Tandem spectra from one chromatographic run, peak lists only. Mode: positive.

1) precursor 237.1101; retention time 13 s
84.9599 999
102.9713 213
142.9495 185
234.9600 178
216.9499 120
124.9384 108
178.9726 98
160.9619 91
162.9199 85
198.9435 85
188.9551 82
170.9441 68
184.9666 65
114.9558 64
154.9464 49
192.9905 47
159.0500 42
156.9620 41
121.1026 39
210.9951 38
150.9822 37
199.9695 36

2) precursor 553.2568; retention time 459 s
551.2656 999
478.2366 203
553.2617 99
479.2368 60
123.0416 35
523.2738 29
533.2576 25
422.2456 22
309.1295 21
450.2375 20
295.1156 20
454.2301 19
495.2734 19
311.1435 18
494.2709 17
524.2653 17
325.1616 16
209.0803 16
505.2520 15
492.2516 15
525.2468 15
223.0959 15

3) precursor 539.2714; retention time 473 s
539.2653 999
123.0426 151
295.1156 79
123.0788 72
137.0597 68
480.2464 63
193.0836 62
351.2074 58
267.1175 53
293.1341 52
195.1023 49
237.1482 48
261.1517 48
237.1099 47
307.1164 47
291.1172 44
279.1609 43
477.2875 43
221.1166 41
177.0872 41
179.1060 41
251.0883 38

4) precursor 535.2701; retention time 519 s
535.2723 999
123.0414 79
255.1204 64
533.2550 56
181.0843 54
197.0770 51
507.2833 45
463.2889 41
139.0756 40
476.2599 39
137.0582 37
177.0913 33
179.1059 30
123.0794 29
221.1134 29
532.4056 28
121.1010 27
403.1993 27
477.2650 27
251.1247 26
195.0961 25
179.0691 24

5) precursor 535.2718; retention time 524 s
535.2724 999
255.1184 174
123.0425 104
137.0585 73
533.2693 68
197.0769 59
253.1418 57
181.0825 56
195.1002 52
507.2804 48
251.1273 44
293.1367 44
367.1769 43
193.0808 41
211.0936 40
209.0793 39
476.2647 39
277.1397 39
533.4114 39
221.1107 37
329.1570 35
477.2629 32

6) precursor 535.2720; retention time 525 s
535.2720 999
255.1211 128
123.0411 108
197.0773 91
181.0825 72
237.1104 70
183.0645 51
533.2532 50
251.1266 49
533.3821 47
179.0658 46
193.0850 46
137.0588 44
463.2852 41
269.1317 40
533.3450 39
533.4136 38
309.1318 36
447.2253 35
223.1007 33
195.1028 32
209.0792 30

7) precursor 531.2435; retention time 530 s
123.0413 999
197.0788 818
137.0572 793
255.1198 680
529.4177 673
195.0980 482
183.0624 474
211.0934 426
251.1280 354
329.1578 352
209.0785 349
137.0963 330
237.1119 327
177.0900 326
181.0820 322
123.0804 291
193.0844 269
179.0685 265
121.0623 260
267.1158 257
529.2615 241
223.0930 222

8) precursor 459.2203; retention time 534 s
123.0417 999
137.0579 819
183.0621 759
255.1205 542
181.0836 441
197.0777 426
165.0520 411
269.1363 410
195.0996 269
121.0610 232
138.0663 226
193.0833 212
237.1102 210
179.0683 207
267.1216 190
329.1533 183
209.0791 173
325.1609 154
223.0933 129
211.0958 127
239.0888 125
457.2450 124

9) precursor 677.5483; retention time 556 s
536.5339 999
536.5125 919
538.5206 538
537.5417 423
539.5222 145
326.3046 99
338.3441 81
308.2956 52
123.0423 48
339.3446 44
518.5276 42
329.1580 36
255.1224 35
266.2835 33
197.0777 33
253.2147 29
540.5333 25
284.2938 24
237.1077 24
321.3172 24
280.2636 23
520.4973 22

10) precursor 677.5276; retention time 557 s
536.5070 999
538.5197 487
537.5123 328
537.5335 293
539.5239 102
326.3070 92
338.3410 59
308.2944 56
518.5325 40
123.0416 40
520.5123 34
284.2947 34
255.1191 31
329.1550 30
253.2167 29
518.4926 29
266.2859 23
97.1016 22
540.5233 21
181.0806 20
197.0769 19
327.3108 19

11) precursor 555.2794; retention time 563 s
123.0422 999
181.0829 460
197.0791 379
237.1095 330
195.1003 329
137.0561 302
209.0815 286
251.1217 285
267.1201 256
177.0865 233
295.1164 216
223.0952 216
179.1042 215
255.1198 209
309.1311 205
313.1622 195
553.2766 191
235.1301 190
311.1484 185
309.1669 179
329.1555 176
121.0632 176

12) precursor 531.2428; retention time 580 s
123.0426 999
255.1195 660
137.0572 640
197.0786 419
209.0783 389
195.0995 371
211.0935 332
181.0835 327
267.1187 267
179.1040 252
510.4879 245
193.0852 244
269.1364 228
529.2604 225
325.1627 218
121.0615 208
529.4237 207
165.0525 200
251.1257 188
511.4882 181
283.1139 174
329.1568 173

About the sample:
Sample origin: Ceratotherium simum simum
Instrument: maXis
Preparation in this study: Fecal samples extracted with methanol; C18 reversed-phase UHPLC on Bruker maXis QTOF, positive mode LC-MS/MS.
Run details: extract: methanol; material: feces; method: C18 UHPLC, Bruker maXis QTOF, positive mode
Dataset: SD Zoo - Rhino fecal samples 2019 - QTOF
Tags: rhino, transition, fecal metabolome
